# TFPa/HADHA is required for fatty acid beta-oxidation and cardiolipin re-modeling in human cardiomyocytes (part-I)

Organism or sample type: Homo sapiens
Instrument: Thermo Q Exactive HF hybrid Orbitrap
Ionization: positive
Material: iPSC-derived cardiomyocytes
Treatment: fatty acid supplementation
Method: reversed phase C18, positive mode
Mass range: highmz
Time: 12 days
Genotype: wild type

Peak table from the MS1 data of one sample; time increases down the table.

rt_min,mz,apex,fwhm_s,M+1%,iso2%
8.99,1702.825,4.0e4,3,132,-
8.99,1658.353,4.0e4,6,-,-
8.99,1619.370,4.0e4,5,120,-
8.99,1540.929,3.8e4,4,-,-
8.99,1573.402,3.6e4,3,-,-
8.99,1520.461,1.5e5,4,-,-
8.99,1531.939,9.8e4,2,-,-
8.99,1616.370,7.9e4,6,145,-
8.99,1614.362,5.4e4,6,-,-
8.99,1748.767,3.7e4,5,132,-
8.99,1620.871,3.5e4,3,-,-
8.99,1623.860,3.5e4,4,-,-
9.00,1687.333,4.0e4,4,88,-
9.00,1675.327,4.0e4,6,130,-
9.00,1671.809,3.6e4,3,-,-
9.00,1613.376,3.5e4,3,241,-
9.00,1594.881,8.0e4,7,-,-
9.00,1673.829,4.8e4,7,-,-
9.00,1647.352,4.6e4,5,84,-
9.00,1560.920,4.4e4,3,-,-
9.00,1687.830,3.7e4,3,-,-
9.00,1710.799,3.5e4,4,-,-
9.00,1600.904,2.7e5,6,-,-
9.00,1530.945,1.8e5,4,63,29
9.00,1659.862,1.5e5,6,-,-
9.00,1531.451,1.5e5,5,60,-
9.00,1629.879,6.8e4,4,-,-
9.00,1684.863,4.8e4,3,-,-
9.00,1777.774,4.6e4,5,85,-
9.00,1654.840,4.5e4,3,100,-
9.00,1635.358,4.3e4,3,-,-
9.00,1712.803,4.2e4,5,102,-
9.00,1678.835,3.8e4,3,101,-
9.00,1621.872,3.7e4,5,-,-
9.01,1586.891,8.8e4,6,134,-
9.01,1718.819,8.3e4,6,-,-
9.01,1572.419,8.1e4,5,-,-
9.01,1521.464,7.7e4,3,-,-
9.01,1618.878,7.1e4,5,-,-
9.01,1537.927,7.1e4,4,68,-
9.01,1590.425,6.9e4,4,109,-
9.01,1600.396,6.5e4,5,-,-
9.01,1651.836,4.9e4,5,90,-
9.01,1563.892,4.5e4,2,-,-
9.01,1750.759,4.3e4,4,-,-
9.01,1705.817,3.8e4,4,100,73
9.01,1598.890,3.8e4,6,-,-
9.01,1700.821,3.6e4,4,129,-
9.02,1719.814,6.4e4,4,-,-
9.02,1659.362,4.7e4,3,81,-
9.02,1677.331,3.7e4,6,-,-
9.02,1704.810,3.7e4,5,-,-
9.02,1733.791,3.5e4,5,106,92
9.02,1601.906,2.5e5,6,-,-
9.02,1599.901,2.2e5,6,-,-
9.02,1657.857,1.4e5,6,122,-
9.02,1660.861,1.2e5,7,67,43
9.02,1542.445,1.1e5,3,69,-
9.02,1715.813,8.0e4,5,122,107
9.02,1601.402,7.8e4,5,-,-
9.02,1653.831,5.5e4,7,-,-
9.02,1641.871,5.4e4,8,-,-
9.02,1597.891,5.3e4,4,-,-
9.02,1456.008,5.2e4,3,45,-
9.02,1629.379,4.9e4,3,-,-
9.02,1742.838,4.8e4,2,-,-
9.02,1437.980,4.8e4,4,118,40
9.02,1627.909,4.8e4,3,-,-
9.02,1539.428,4.7e4,4,136,-
9.02,1685.869,4.4e4,6,-,-
9.02,1459.963,4.4e4,5,108,44
9.02,1711.786,4.2e4,4,-,-
9.02,1523.968,4.0e4,3,-,-
9.02,1696.818,3.9e4,5,-,-
9.02,1744.820,3.6e4,4,79,49
9.02,1688.835,3.6e4,2,-,-
9.02,1759.797,3.6e4,4,-,-
9.03,1744.842,4.6e4,1,-,-
9.03,1751.759,4.4e4,8,-,-
9.03,1755.786,3.7e4,5,60,-
9.12,1443.926,5.4e4,4,94,-
9.12,1467.930,4.0e4,5,-,-
9.13,1421.946,1.4e5,8,78,-
9.13,1626.924,8.0e4,8,-,-
9.13,1685.884,5.5e4,7,68,63
9.13,1465.914,5.3e4,6,81,-
9.13,1642.890,3.5e4,9,-,-
9.14,1496.036,1.0e5,3,-,-
9.15,1555.452,4.1e4,5,-,-
9.16,1469.942,3.4e5,3,102,-
9.16,1492.930,2.5e5,5,-,-
9.16,1567.962,1.5e5,8,89,40
9.16,1549.886,1.1e5,5,102,91
9.16,1627.927,8.1e4,7,51,-
9.16,1607.836,4.7e4,3,103,-
9.16,1683.881,4.6e4,7,120,-
9.17,1546.984,1.6e5,7,50,-
9.17,1544.461,6.1e4,2,-,-
9.17,1625.923,5.4e4,7,-,-
9.17,1736.805,3.6e4,3,69,-
9.17,1481.438,6.5e4,4,-,-
9.17,1588.399,5.9e4,4,-,-
9.17,1751.773,3.7e4,3,-,-
9.17,1640.898,3.5e4,2,-,-
9.18,1651.832,3.5e4,5,-,-
9.18,1543.448,9.9e4,4,-,-
9.18,1546.410,6.0e4,4,250,-
9.18,1696.820,4.5e4,4,77,66
9.18,1676.838,4.0e4,5,115,-
9.19,1416.992,1.5e5,7,83,44
9.19,1530.442,1.3e5,4,-,-
9.19,1588.900,1.1e5,3,-,-
9.19,1533.463,9.3e4,3,-,-
9.19,1605.375,9.1e4,3,133,-
9.19,1534.407,8.2e4,3,188,-
9.19,1693.810,7.9e4,6,78,88
9.19,1491.442,7.5e4,4,135,-
9.19,1559.420,7.4e4,4,-,-
9.19,1618.382,7.2e4,3,122,-
9.19,1572.429,6.7e4,4,-,-
9.19,1510.919,6.1e4,2,-,-
9.19,1470.441,5.7e4,4,76,-
9.19,1631.384,5.7e4,4,-,-
9.19,1602.401,5.4e4,4,101,-
9.19,1721.835,5.2e4,4,-,-
9.19,1635.360,5.0e4,3,120,-
9.19,1664.849,4.9e4,4,-,-
9.19,1754.779,4.9e4,3,-,-
9.19,1613.876,4.7e4,6,98,-
9.19,1752.772,4.3e4,4,-,-
9.19,1621.855,4.3e4,3,81,-
9.19,1647.360,4.2e4,4,113,-
9.19,1581.384,4.2e4,3,194,-
9.19,1592.377,4.1e4,4,191,-
9.19,1663.340,4.0e4,3,95,-
9.19,1690.819,3.8e4,3,-,-
9.19,1540.428,3.7e4,2,-,-
9.19,1780.777,3.5e4,3,-,-
9.20,1491.933,3.1e5,8,-,-
9.20,1494.445,2.6e5,3,86,-
9.20,1511.922,2.5e5,5,105,68
9.20,1548.422,2.4e5,4,46,19
9.20,1548.919,2.1e5,3,-,-
9.20,1633.854,1.9e5,3,79,102
9.20,1514.933,1.7e5,5,115,-
9.20,1576.398,1.6e5,4,115,85
9.20,1399.965,1.5e5,7,85,51
9.20,1512.426,1.3e5,2,201,-
9.20,1503.931,1.2e5,3,-,-
9.20,1615.895,1.0e5,3,80,-
9.20,1662.878,8.7e4,3,-,-
9.20,1502.431,8.3e4,3,67,-
9.20,1607.379,7.9e4,3,-,-
9.20,1594.881,7.8e4,2,106,-
9.20,1481.941,7.5e4,5,134,-
9.20,1522.408,6.9e4,2,-,-
9.20,1643.885,6.5e4,3,-,-
9.20,1562.885,6.1e4,4,110,-
9.20,1582.899,5.7e4,2,-,-
9.20,1656.846,5.3e4,3,-,-
9.20,1611.376,4.7e4,3,-,-
9.20,1501.434,4.5e4,5,-,-
9.20,1562.403,4.5e4,3,149,-
9.20,1617.372,4.4e4,6,-,-
9.20,1595.384,4.2e4,5,195,-
9.21,1457.010,1.9e5,6,-,-
9.21,1453.162,1.9e5,3,-,-
9.21,1569.875,1.1e5,2,82,78
9.21,1545.409,1.0e5,1,-,-
9.21,1585.927,1.0e5,2,-,-
9.21,1545.052,9.1e4,2,72,-
9.21,1526.910,8.0e4,2,99,-
9.21,1552.399,7.3e4,3,105,-
9.21,1433.980,7.2e4,3,-,-
9.21,1550.006,5.4e4,5,89,-
9.21,1539.096,1.7e5,6,126,-
9.21,1544.424,1.2e5,4,-,-
9.21,1553.114,1.2e5,6,105,56
9.21,1574.392,1.0e5,3,67,-
9.21,1606.880,9.5e4,3,70,-
9.21,1591.883,9.3e4,3,83,-
9.21,1789.244,6.3e4,4,-,-
9.21,1586.399,6.1e4,4,-,-
9.21,1489.945,3.7e5,6,78,-
9.21,1504.444,2.0e5,6,129,-
9.21,1516.439,1.6e5,3,-,-
9.21,1493.446,1.6e5,5,-,-
9.21,1523.415,1.1e5,5,79,-
9.21,1644.885,7.2e4,2,-,-
9.21,1511.420,4.0e4,3,-,-
9.22,1434.984,7.3e4,2,-,-
9.22,1788.239,5.9e4,3,-,-
9.25,1458.008,5.1e4,6,-,-
9.25,1593.923,4.8e4,3,-,-
9.25,1452.202,1.7e5,3,94,46
9.25,1498.469,1.5e5,8,51,15
9.25,1474.142,1.4e5,2,-,-
9.25,1474.191,1.0e5,5,-,-
9.25,1596.894,9.9e4,7,-,-
9.25,1541.102,9.0e4,6,-,-
